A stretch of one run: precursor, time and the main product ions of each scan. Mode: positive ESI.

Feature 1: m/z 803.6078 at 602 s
# major (over 20%)
413.266 733.544 734.542
# minor (up to 20%)
226.952 414.264 681.418 735.551 800.580 800.620 801.532

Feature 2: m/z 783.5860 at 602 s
# major (over 20%)
308.887 413.216 451.374 453.204 498.320 709.451 710.450 778.563 779.559 781.507

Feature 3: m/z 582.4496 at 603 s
# major (over 20%)
195.103 251.158 294.933 325.241 334.086 579.254 579.299 579.371 579.409 580.447

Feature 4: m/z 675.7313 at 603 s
# major (over 20%)
338.342 339.343 673.486
# minor (up to 20%)
195.215 200.956 250.254 265.154 277.004 322.327 340.340

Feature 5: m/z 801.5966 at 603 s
# major (over 20%)
733.543 734.545
# minor (up to 20%)
184.071 195.005 226.953 413.264 461.312 631.557 735.560 799.458

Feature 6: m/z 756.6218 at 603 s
# major (over 20%)
226.949 311.293 689.515 690.516 691.515
# minor (up to 20%)
155.071 301.137 590.498 752.515 753.518

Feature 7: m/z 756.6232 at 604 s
# major (over 20%)
311.290 689.517 690.517 753.586
# minor (up to 20%)
158.968 226.952 579.831 691.517 753.523 754.573

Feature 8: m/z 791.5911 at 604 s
# major (over 20%)
109.103 367.343 497.308 498.311 535.276 592.812 613.364 788.571 788.606 789.509

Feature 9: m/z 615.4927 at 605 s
# major (over 20%)
278.214 612.427 612.497 613.507 613.569
# minor (up to 20%)
199.123 227.949 543.885 612.534 613.344

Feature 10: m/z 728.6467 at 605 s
# major (over 20%)
197.126 200.178 252.880 422.341 447.272 458.306 469.280 525.814 644.916 725.467

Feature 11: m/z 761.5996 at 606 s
# major (over 20%)
313.274 420.882 494.566 603.464 689.514 690.521 691.521 757.562 759.545 759.586

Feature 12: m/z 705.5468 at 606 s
# major (over 20%)
158.963 170.188 179.102 226.951 362.931 430.913 498.893 639.419 703.282 703.507

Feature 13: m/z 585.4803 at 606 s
# major (over 20%)
582.326 582.399 582.828 582.907 583.337 583.406
# minor (up to 20%)
213.143 242.933 335.265 583.898

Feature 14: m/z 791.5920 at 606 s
# major (over 20%)
375.765 401.300 497.304 498.311 632.566 634.563 787.524 788.046 789.508 789.655

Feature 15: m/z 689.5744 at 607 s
# major (over 20%)
523.157 685.491 686.436 686.488 686.565 687.473

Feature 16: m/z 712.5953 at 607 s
# major (over 20%)
133.086 171.140 311.293 312.296 534.450 645.485 646.490 654.182 709.502 710.470

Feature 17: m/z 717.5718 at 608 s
# major (over 20%)
645.491 646.495 647.503 713.535 714.542 715.538
# minor (up to 20%)
158.961 284.296 543.516 715.473

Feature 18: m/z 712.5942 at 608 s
# major (over 20%)
311.291 312.298 371.164 512.357 627.206 645.490 646.494
# minor (up to 20%)
242.075 655.195 710.594

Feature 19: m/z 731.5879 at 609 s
# major (over 20%)
119.052 158.962 226.962 252.872 438.303 570.478 712.665 728.507 729.447 729.520

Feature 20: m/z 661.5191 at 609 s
# major (over 20%)
207.095 615.456 658.461 659.471
# minor (up to 20%)
142.938 237.159 293.118 322.942 338.344 657.506

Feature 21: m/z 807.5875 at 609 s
# major (over 20%)
226.950 315.109 497.308 513.266 680.404 681.430 719.439 720.438 735.476 789.505

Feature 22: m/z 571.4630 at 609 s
# major (over 20%)
221.142 226.959 270.240 273.198 279.227 319.184 371.159 563.976 568.363 568.787

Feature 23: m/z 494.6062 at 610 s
# major (over 20%)
90.973 184.887 218.105 226.950 242.284 265.021 362.938 389.250 491.333 492.317

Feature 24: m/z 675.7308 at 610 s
# major (over 20%)
338.341 339.344 673.484
# minor (up to 20%)
111.080 135.118 149.130 247.238 303.305 321.312 340.347

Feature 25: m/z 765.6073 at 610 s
# major (over 20%)
163.117 226.215 313.271 362.940 430.912 497.309 511.284 587.466 588.468 605.488

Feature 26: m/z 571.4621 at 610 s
# major (over 20%)
97.028 177.090 232.151 235.136 343.683 356.919 371.155 412.164 511.359 549.352

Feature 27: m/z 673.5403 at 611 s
# major (over 20%)
338.343 339.343 362.921 389.214 670.518
# minor (up to 20%)
602.470 603.469 669.508 670.444 671.468

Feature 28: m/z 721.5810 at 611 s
# major (over 20%)
171.138 181.127 332.063 355.034 535.431 646.034 717.508 718.520 718.818 719.521

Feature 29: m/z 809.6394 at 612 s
# major (over 20%)
226.949 313.274 373.111 497.308 679.399 806.534 806.608 807.420 807.523
# minor (up to 20%)
184.072

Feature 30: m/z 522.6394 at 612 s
# major (over 20%)
62.008 142.937 184.889 226.941 252.102 270.309 272.315 350.389 419.105 520.581

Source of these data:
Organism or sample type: Cyanobacteria
Instrument: maXis
Preparation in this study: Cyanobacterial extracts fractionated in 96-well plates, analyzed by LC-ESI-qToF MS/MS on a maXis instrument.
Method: LC-ESI-qToF MS/MS, maXis
Study: Cyanobacteria
Repository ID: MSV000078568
